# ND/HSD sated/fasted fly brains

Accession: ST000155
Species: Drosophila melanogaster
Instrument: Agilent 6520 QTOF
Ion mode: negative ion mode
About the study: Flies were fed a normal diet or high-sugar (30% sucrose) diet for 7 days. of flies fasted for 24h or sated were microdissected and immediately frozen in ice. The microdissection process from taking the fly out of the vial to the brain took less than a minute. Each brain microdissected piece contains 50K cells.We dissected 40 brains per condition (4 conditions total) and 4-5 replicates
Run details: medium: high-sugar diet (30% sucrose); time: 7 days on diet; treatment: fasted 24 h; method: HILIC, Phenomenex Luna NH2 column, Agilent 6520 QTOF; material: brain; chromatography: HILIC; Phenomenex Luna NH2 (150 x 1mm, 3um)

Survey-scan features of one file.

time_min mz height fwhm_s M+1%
17.19 283.264 7.2e2 7 -
17.21 150.938 1.5e3 30 -
17.21 308.838 6.3e2 30 -
17.22 196.910 9.8e2 9 -
17.22 1030.011 7.4e2 57 -
17.26 156.946 1.8e3 117 -
17.26 270.883 1.4e3 5 -
17.27 337.896 6.4e2 27 -
17.34 956.974 9.5e2 37 -
17.34 217.989 8.8e2 8 -
17.37 248.873 6.4e2 12 -
17.42 141.016 9.3e2 23 -
17.42 188.904 8.7e2 4 -
17.47 212.911 7.8e2 27 -
17.47 94.981 7.1e2 21 -
17.49 227.201 7.2e2 15 -
17.51 255.233 1.2e3 89 -
17.51 121.030 9.9e2 32 -
17.51 338.896 8.3e2 17 -
17.51 257.925 7.1e2 6 -
17.52 214.914 1.8e3 28 -
17.54 350.049 9.8e2 13 -
17.54 395.870 7.2e2 13 -
17.56 188.902 9.6e2 33 -
17.61 249.024 6.3e2 17 -
17.62 210.923 2.0e3 8 -
17.62 270.882 1.5e3 40 -
17.62 176.983 7.1e2 8 -
17.64 255.236 1.1e3 6 -
17.64 141.019 8.9e2 6 -
17.64 248.872 7.1e2 4 -
17.66 253.020 6.6e2 29 -
17.67 247.043 8.6e2 10 -
17.67 354.856 7.0e2 40 -
17.69 352.858 2.0e3 67 -
17.69 214.916 1.8e3 8 -
17.69 196.906 1.4e3 46 -
17.71 295.992 6.4e2 11 -
17.74 691.970 6.8e2 17 -
17.76 137.937 8.5e2 22 -
17.76 257.923 7.3e2 9 -
17.76 259.919 6.8e2 14 -
17.77 430.835 9.7e2 23 -
17.79 372.865 6.4e2 11 -
17.86 287.912 1.4e3 39 -
17.87 194.939 1.1e3 16 -
17.87 490.802 7.6e2 69 -
17.87 227.203 6.8e2 25 -
17.87 94.980 6.4e2 16 -
17.91 444.861 7.8e2 5 -
17.94 294.889 1.7e3 61 -
17.94 116.964 1.5e3 17 -
17.94 442.867 1.3e3 69 -
17.94 312.902 1.2e3 68 -
17.94 138.940 1.1e3 32 -
17.94 412.823 1.0e3 48 -
17.94 270.888 1.0e3 16 -
17.94 365.889 1.0e3 34 -
17.94 257.926 8.6e2 25 -
17.94 983.992 8.1e2 39 -
17.94 114.927 7.8e2 27 -
17.96 293.891 1.9e3 58 -
17.96 248.974 1.1e3 28 -
17.97 337.899 1.2e3 47 -
17.97 212.915 7.3e2 16 -
17.97 283.266 6.9e2 13 -
17.99 444.864 8.2e2 31 -
17.99 534.807 7.1e2 35 -
18.01 984.010 6.6e2 9 -
18.02 311.902 1.2e3 86 -
18.04 173.104 8.4e2 8 -
18.04 325.018 6.4e2 30 -
18.06 335.901 1.3e3 33 -
18.06 165.024 7.6e2 5 -
18.07 1030.012 8.3e2 79 -
18.07 290.906 7.8e2 19 -
18.07 691.978 6.9e2 24 -
18.16 274.881 1.6e3 87 -
18.19 311.906 1.2e3 30 -
18.19 289.907 6.7e2 8 -
18.21 289.909 9.1e2 44 -
18.21 268.901 8.0e2 43 -
18.21 176.932 6.3e2 8 -
18.24 116.962 1.2e3 16 -
18.24 196.905 1.2e3 23 -
18.24 440.875 7.0e2 26 -
18.26 430.833 1.1e3 35 -
18.27 290.907 6.5e2 13 -
18.29 171.139 8.0e2 62 -
18.31 283.263 7.5e2 24 -
18.32 173.104 1.1e3 22 -
18.34 214.915 1.7e3 29 -
18.34 338.893 1.0e3 7 -
18.36 294.890 1.5e3 38 -
18.36 116.963 1.3e3 14 -
18.37 293.891 1.6e3 41 -
18.37 312.904 1.1e3 32 -
18.37 414.869 9.9e2 10 -
18.37 328.058 7.9e2 20 -
18.37 304.061 7.0e2 23 -
